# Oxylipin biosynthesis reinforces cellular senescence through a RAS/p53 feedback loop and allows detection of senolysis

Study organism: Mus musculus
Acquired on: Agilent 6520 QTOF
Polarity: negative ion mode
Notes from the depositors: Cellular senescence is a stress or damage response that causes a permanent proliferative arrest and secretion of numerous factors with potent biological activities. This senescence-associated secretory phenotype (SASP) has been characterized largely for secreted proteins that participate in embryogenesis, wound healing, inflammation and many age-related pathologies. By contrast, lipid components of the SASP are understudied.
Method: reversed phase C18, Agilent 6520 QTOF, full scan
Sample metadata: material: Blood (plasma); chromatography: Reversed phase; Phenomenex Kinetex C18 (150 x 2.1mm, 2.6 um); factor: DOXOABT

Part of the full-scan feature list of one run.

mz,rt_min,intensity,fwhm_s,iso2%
153.092,25.93,2.7e3,16,-
111.077,25.93,1.4e3,24,-
153.054,25.95,1.8e3,7,-
137.060,25.95,1.7e3,109,-
123.045,25.95,1.3e3,37,-
721.575,25.97,1.7e3,11,-
809.592,25.97,1.5e3,12,-
703.587,25.97,1.3e3,13,-
297.250,25.98,1.7e3,14,-
793.658,25.98,1.3e3,15,-
427.219,26.00,1.8e3,11,-
190.944,26.00,1.3e3,30,-
509.441,26.02,2.6e3,7,-
539.378,26.02,1.6e3,9,-
1023.733,26.02,1.2e3,9,-
211.128,26.03,1.6e3,6,-
171.101,26.05,2.1e3,19,-
221.154,26.05,2.0e3,18,-
608.235,26.07,2.0e3,22,-
249.963,26.07,1.8e3,53,-
791.657,26.07,1.5e3,8,-
609.495,26.07,1.4e3,18,-
171.066,26.10,1.5e3,11,-
211.166,26.10,1.2e3,23,-
865.629,26.12,1.5e3,6,-
921.713,26.12,1.5e3,8,-
195.138,26.14,2.4e3,25,-
157.085,26.14,2.2e3,38,-
165.126,26.14,1.3e3,14,-
297.256,26.15,1.5e3,11,-
84.012,26.15,1.5e3,18,-
749.597,26.17,1.5e3,16,-
825.617,26.17,1.5e3,9,-
591.514,26.19,1.5e3,12,-
109.029,26.20,1.3e3,36,-
703.585,26.22,2.3e3,9,-
325.232,26.22,1.9e3,13,-
891.685,26.22,1.4e3,14,-
963.723,26.22,1.3e3,23,-
977.720,26.22,1.2e3,10,-
